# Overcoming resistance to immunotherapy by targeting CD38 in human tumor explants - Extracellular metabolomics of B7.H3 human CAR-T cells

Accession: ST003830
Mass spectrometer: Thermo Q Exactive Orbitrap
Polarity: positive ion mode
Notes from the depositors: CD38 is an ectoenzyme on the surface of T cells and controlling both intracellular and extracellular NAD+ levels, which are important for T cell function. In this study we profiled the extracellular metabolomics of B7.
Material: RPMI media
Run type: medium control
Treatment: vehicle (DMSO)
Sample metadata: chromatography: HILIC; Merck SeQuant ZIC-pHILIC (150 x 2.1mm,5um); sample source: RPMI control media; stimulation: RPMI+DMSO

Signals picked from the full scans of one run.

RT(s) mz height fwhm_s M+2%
146 121.076 1.8e6 14 -
146 139.087 1.1e6 29 -
146 241.082 7.9e5 25 -
146 215.978 6.4e5 10 -
146 168.079 5.9e5 10 -
146 184.097 5.2e5 30 -
146 203.103 5.0e5 23 -
146 120.068 4.1e5 17 -
147 199.072 9.3e5 15 -
147 384.129 8.9e5 24 -
147 208.097 7.0e5 34 -
147 154.050 5.8e5 20 -
147 302.123 3.8e5 23 -
148 127.039 3.5e6 10 -
148 124.076 1.1e6 13 -
148 201.076 8.1e5 13 -
148 211.046 5.4e5 24 -
148 271.056 4.8e5 20 -
148 196.097 4.6e5 28 -
148 124.043 4.5e5 10 -
148 123.092 4.1e5 14 -
148 173.129 4.1e5 21 -
149 264.108 1.0e6 21 -
149 160.076 9.1e5 13 -
151 136.063 9.1e5 13 -
151 85.040 4.8e5 16 -
152 222.053 2.8e6 10 -
152 198.053 2.5e6 12 -
152 175.119 5.8e5 56 -
152 300.108 4.0e5 21 -
153 260.186 1.1e6 32 -
153 220.082 5.9e5 14 -
153 247.108 5.6e5 19 -
153 186.113 5.4e5 45 -
153 155.107 5.0e5 58 -
153 188.128 4.9e5 43 -
153 285.108 4.3e5 20 -
153 304.139 4.2e5 23 -
153 267.098 4.1e5 29 -
154 138.066 1.6e6 14 -
154 138.092 9.2e5 15 -
154 236.103 6.7e5 22 -
154 126.055 5.2e5 17 -
154 238.119 4.7e5 37 -
154 222.040 3.9e5 21 -
155 157.072 5.3e5 16 -
155 295.092 4.5e5 24 -
156 243.106 4.0e5 19 -
158 197.092 1.9e6 38 -
158 182.081 7.3e5 16 -
158 156.139 6.8e5 24 -
158 175.087 6.1e5 16 -
158 113.035 4.9e5 13 -
159 173.079 2.9e6 16 -
159 127.050 1.8e6 12 -
159 130.086 1.2e6 17 -
159 116.017 1.0e6 9 -
159 155.118 7.5e5 19 -
159 147.055 7.2e5 13 -
159 157.170 7.1e5 46 -
159 169.076 5.2e5 13 -
159 230.066 4.2e5 14 -
159 271.043 4.1e5 12 -
160 182.045 6.5e5 24 -
160 110.060 4.7e5 16 -
161 110.071 2.6e6 5 -
161 128.082 1.8e6 12 -
161 155.093 1.7e6 6 -
161 115.087 1.7e6 5 -
161 85.076 1.7e6 6 -
161 169.109 1.6e6 6 -
161 125.082 1.6e6 10 -
161 170.093 1.6e6 5 -
161 139.098 1.6e6 5 -
161 117.066 1.6e6 6 -
161 103.087 1.5e6 8 -
161 102.066 1.5e6 8 -
161 100.076 1.4e6 28 -
161 193.109 1.4e6 5 -
161 179.093 1.4e6 7 -
161 95.060 1.3e6 10 -
161 168.113 1.3e6 5 -
161 126.103 1.3e6 6 -
161 145.097 1.3e6 6 -
161 89.060 1.2e6 15 -
161 142.098 1.2e6 5 -
161 130.098 1.2e6 6 -
161 87.055 1.2e6 6 -
161 138.103 1.2e6 7 -
161 141.077 1.2e6 7 -
161 144.113 1.2e6 7 -
161 131.082 1.1e6 5 -
161 116.082 1.1e6 13 -
161 153.066 1.0e6 31 -
161 111.092 1.0e6 5 -
161 194.104 9.9e5 6 -
161 165.114 9.2e5 5 -
161 197.104 8.8e5 7 -
161 184.108 8.8e5 5 -
161 177.114 8.7e5 5 -
161 165.077 8.4e5 6 -
161 150.103 8.4e5 7 -
161 164.093 8.4e5 7 -
161 153.077 8.3e5 5 -
161 178.109 8.2e5 7 -
161 175.098 8.1e5 14 -
161 123.067 8.1e5 7 -
161 208.120 7.9e5 8 -
161 211.119 7.2e5 9 -
161 209.104 7.1e5 8 -
161 205.109 6.9e5 24 -
161 218.103 6.5e5 14 -
161 129.102 6.3e5 9 -
161 180.113 6.1e5 6 -
161 232.119 6.0e5 14 -
161 146.093 5.8e5 13 -
161 189.114 5.4e5 5 -
161 192.125 4.8e5 12 -
161 150.066 4.7e5 16 -
161 242.284 4.3e5 29 -
162 202.108 1.8e6 28 -
163 211.108 3.2e6 17 -
163 170.045 3.2e6 20 -
163 76.039 1.4e6 26 -
163 110.024 5.1e5 22 -
165 146.045 1.0e6 9 -
165 323.106 9.0e5 27 -
165 112.112 5.2e5 69 -
166 256.082 9.1e5 17 -
166 251.103 8.5e5 32 -
166 168.138 5.4e5 96 -
166 238.045 3.9e5 22 -
167 214.071 2.5e6 16 -
167 156.066 2.4e6 22 -
167 128.954 1.4e6 145 -
167 266.114 1.0e6 28 -
167 228.087 8.7e5 30 -
167 205.097 6.0e5 15 -
167 283.093 5.0e5 17 -
167 258.080 3.8e5 37 -
168 188.056 2.4e6 16 -
168 239.248 6.3e5 27 -
168 198.076 5.8e5 28 -
168 257.150 3.8e5 53 -
168 210.076 3.8e5 22 -
169 98.071 2.3e6 6 -
169 137.082 2.3e6 5 -
169 149.082 9.5e5 6 -
169 179.093 9.4e5 7 -
169 193.109 7.7e5 7 -
169 123.067 6.8e5 6 -
169 170.093 6.5e5 7 -
169 191.093 5.9e5 7 -
169 235.108 4.7e5 17 -
170 122.071 2.0e6 6 -
170 101.071 1.8e6 5 -
170 85.076 1.6e6 6 -
170 206.066 1.3e6 13 -
170 155.093 8.9e5 7 -
170 157.050 4.1e5 12 -
172 202.180 3.3e6 20 -
172 187.060 1.1e6 22 -
172 143.045 3.8e5 13 -
173 195.077 2.8e6 13 -
173 158.118 1.9e6 16 -
173 288.087 1.7e6 17 -
173 162.103 9.6e5 17 -
173 161.071 8.8e5 14 -
173 228.048 7.6e5 19 -
173 196.061 7.4e5 30 -
173 107.060 7.2e5 36 -
173 279.091 6.3e5 16 -
173 289.118 5.4e5 20 -
173 476.093 5.3e5 22 -
173 262.092 4.0e5 22 -
174 157.061 2.7e6 13 -
174 225.087 1.4e6 23 -
174 273.108 7.0e5 17 -
174 280.102 4.5e5 34 -
175 227.066 2.6e6 20 -
175 232.082 2.0e6 14 -
175 138.055 1.4e6 23 -
175 244.082 5.1e5 24 -
176 128.051 3.5e6 8 -
176 74.060 1.6e6 13 -
176 81.017 9.4e5 5 -
176 127.055 8.3e5 9 -
176 268.108 4.7e5 21 -
177 124.052 2.1e6 3 -
177 202.144 4.0e5 22 -
178 181.109 3.5e6 5 -
178 193.109 3.3e6 5 -
178 126.066 3.3e6 5 -
178 146.060 3.3e6 10 -
178 128.082 3.3e6 5 -
178 152.082 3.2e6 5 -
178 170.093 3.1e6 5 -
178 113.071 3.1e6 5 -
178 163.098 2.9e6 5 -
178 125.082 2.9e6 5 -
178 139.098 2.9e6 5 -
178 115.087 2.6e6 5 -
178 156.077 2.6e6 5 -
178 138.066 2.5e6 5 -
178 149.082 2.5e6 5 -
178 182.093 2.4e6 16 -
178 168.113 2.3e6 8 -
178 138.103 2.3e6 7 -
178 127.087 2.2e6 5 -
178 114.066 2.2e6 5 -
178 220.119 2.2e6 8 -
178 164.082 2.1e6 17 -
178 165.114 2.1e6 6 -
178 85.076 1.9e6 6 -
178 145.097 1.9e6 10 -
178 158.093 1.9e6 7 -
178 175.098 1.9e6 7 -
178 150.103 1.9e6 8 -
178 131.082 1.8e6 6 -
178 191.093 1.8e6 6 -
178 165.077 1.7e6 6 -
178 207.124 1.7e6 5 -
178 164.093 1.7e6 8 -
178 314.181 1.7e6 17 -
178 148.087 1.6e6 5 -
178 168.077 1.6e6 5 -
178 153.077 1.5e6 8 -
178 235.119 1.5e6 9 -
178 177.114 1.5e6 10 -
178 226.108 1.4e6 34 -
178 89.071 1.4e6 5 -
178 211.119 1.4e6 9 -
178 195.124 1.4e6 8 -
178 246.134 1.3e6 13 -
178 176.093 1.2e6 6 -
178 205.109 1.2e6 5 -
178 123.065 1.2e6 9 -
178 237.135 1.2e6 14 -
178 268.129 1.2e6 42 -
178 234.135 1.1e6 7 -
178 129.102 1.1e6 6 -
178 218.103 1.1e6 6 -
178 99.055 1.1e6 5 -
178 208.108 1.1e6 24 -
178 196.108 1.0e6 6 -
178 129.066 1.0e6 7 -
178 180.113 1.0e6 6 -
178 109.076 1.0e6 8 -
178 143.082 1.0e6 7 -
178 188.093 9.9e5 5 -
178 150.066 9.6e5 6 -
178 158.154 9.1e5 163 -
178 180.077 9.1e5 12 -
178 134.071 8.6e5 9 -
178 156.113 8.3e5 6 -
178 244.118 8.1e5 5 -
178 226.119 8.0e5 13 -
178 139.050 7.3e5 35 -
178 297.154 7.3e5 10 -
178 219.124 7.2e5 10 -
178 176.082 7.0e5 8 -
178 204.087 7.0e5 12 -
178 117.102 6.9e5 6 -
178 153.102 6.6e5 6 -
178 252.108 6.5e5 10 -
178 272.186 6.2e5 13 -
178 224.029 6.1e5 13 -
178 228.124 6.1e5 7 -
178 243.088 6.1e5 22 -
178 262.129 6.1e5 22 -
178 154.061 6.1e5 7 -
178 166.061 6.0e5 7 -
178 115.050 5.9e5 12 -
178 159.077 5.7e5 5 -
178 154.109 5.7e5 12 -
178 135.067 5.7e5 8 -
178 243.134 5.2e5 14 -
178 210.124 5.2e5 7 -
178 435.151 4.9e5 18 -
178 284.125 4.8e5 7 -
178 229.272 4.5e5 32 -
178 319.137 4.2e5 10 -
178 241.119 3.9e5 50 -
178 287.124 3.7e5 74 -
180 120.066 2.0e6 6 -
180 201.124 1.1e6 23 -
180 116.071 9.3e5 20 -
180 120.048 6.2e5 12 -
180 167.118 4.7e5 12 -
180 80.021 4.5e5 9 -
180 447.120 4.0e5 21 -
181 180.066 2.6e6 22 -
181 105.034 2.1e6 21 -
181 231.098 9.0e5 13 -
181 80.049 6.2e5 13 -
181 157.035 5.2e5 9 -
182 119.061 2.7e6 12 -
182 118.065 1.5e6 24 -
182 242.223 8.6e5 47 -
182 203.082 6.3e5 18 -
182 84.064 4.1e5 36 -
182 264.134 3.9e5 19 -
182 438.206 3.8e5 23 -
183 174.055 2.3e6 16 -
183 123.059 2.3e6 12 -
183 141.102 1.7e6 16 -
183 79.042 7.9e5 9 -
183 244.095 5.6e5 15 -
184 123.018 1.4e6 13 -
185 123.091 1.7e6 13 -
185 168.090 7.2e5 14 -
185 168.069 3.8e5 134 -
187 228.269 2.5e6 29 -
187 201.087 1.9e6 21 -
187 199.108 7.1e5 38 -
187 213.124 5.4e5 22 -
187 166.086 4.9e5 34 -
187 201.059 3.9e5 18 -
188 220.108 1.4e6 21 -
188 290.069 9.2e5 15 -
188 228.098 8.5e5 13 -
188 282.120 6.4e5 18 -
188 160.087 5.5e5 17 -
188 162.058 5.1e5 13 -
188 288.108 4.5e5 17 -
189 213.087 3.2e6 22 -
189 97.040 1.7e6 8 -
189 211.071 8.8e5 27 -
189 315.112 4.1e5 16 -
190 160.061 2.3e6 25 -
190 144.982 2.1e6 42 -
190 399.027 1.3e6 17 -
190 234.097 1.1e6 29 -
190 205.097 8.7e5 16 -
190 150.058 6.6e5 12 -
190 176.118 5.7e5 21 -
190 377.045 4.7e5 16 -
191 264.108 1.5e6 21 -
191 330.166 1.1e6 24 -
191 297.108 1.1e6 32 -
191 247.108 1.0e6 15 -
191 188.080 9.5e5 23 -
191 248.113 7.5e5 23 -
191 296.060 7.0e5 13 -
191 322.140 7.0e5 18 -
191 166.105 5.2e5 14 -
191 261.022 3.9e5 14 -
192 253.082 1.1e6 14 -
192 238.107 7.7e5 17 -
192 218.066 6.0e5 14 -
192 393.019 3.9e5 10 -
193 218.083 6.4e5 10 -
193 319.129 4.9e5 21 -
195 126.066 2.2e6 16 -
195 168.066 1.6e6 15 -
195 246.097 1.4e6 17 -
195 313.103 1.3e6 16 -
195 216.050 1.1e6 12 -
195 146.980 9.8e5 34 -
195 235.060 9.6e5 13 -
195 270.155 7.4e5 30 -
195 132.066 5.1e5 21 -
195 166.090 5.0e5 17 -
195 187.225 5.0e5 140 -
195 295.140 3.9e5 45 -
196 245.113 2.8e6 16 7
196 156.066 2.6e6 14 -
196 266.139 9.9e5 20 -
196 194.093 7.4e5 27 -
196 230.102 7.1e5 20 -
196 150.055 6.8e5 13 -
196 275.110 4.1e5 18 -
197 253.128 1.1e6 30 -
197 198.076 5.2e5 38 -
198 280.129 8.1e5 28 -
198 148.087 8.0e5 14 -
198 528.202 7.9e5 31 -
198 340.114 6.1e5 24 -
198 172.097 5.7e5 27 -
198 278.114 4.6e5 65 -
198 450.170 4.4e5 41 -
198 276.144 4.2e5 30 -
199 197.104 1.9e6 14 -
199 290.102 1.1e6 24 -
199 266.102 1.0e6 22 -
199 140.071 8.2e5 14 -
199 165.066 8.2e5 24 -
199 302.123 6.4e5 21 -
199 200.092 4.0e5 34 -
199 228.123 3.9e5 26 -
199 272.113 3.8e5 38 -
200 172.061 1.2e6 15 -
203 244.154 7.2e5 23 -
203 212.056 4.2e5 20 -
204 187.108 2.7e6 16 -
204 185.056 4.4e5 16 -
205 277.016 5.2e5 12 -
205 255.098 4.8e5 22 -
205 154.086 4.1e5 46 -
206 288.119 6.9e5 17 -
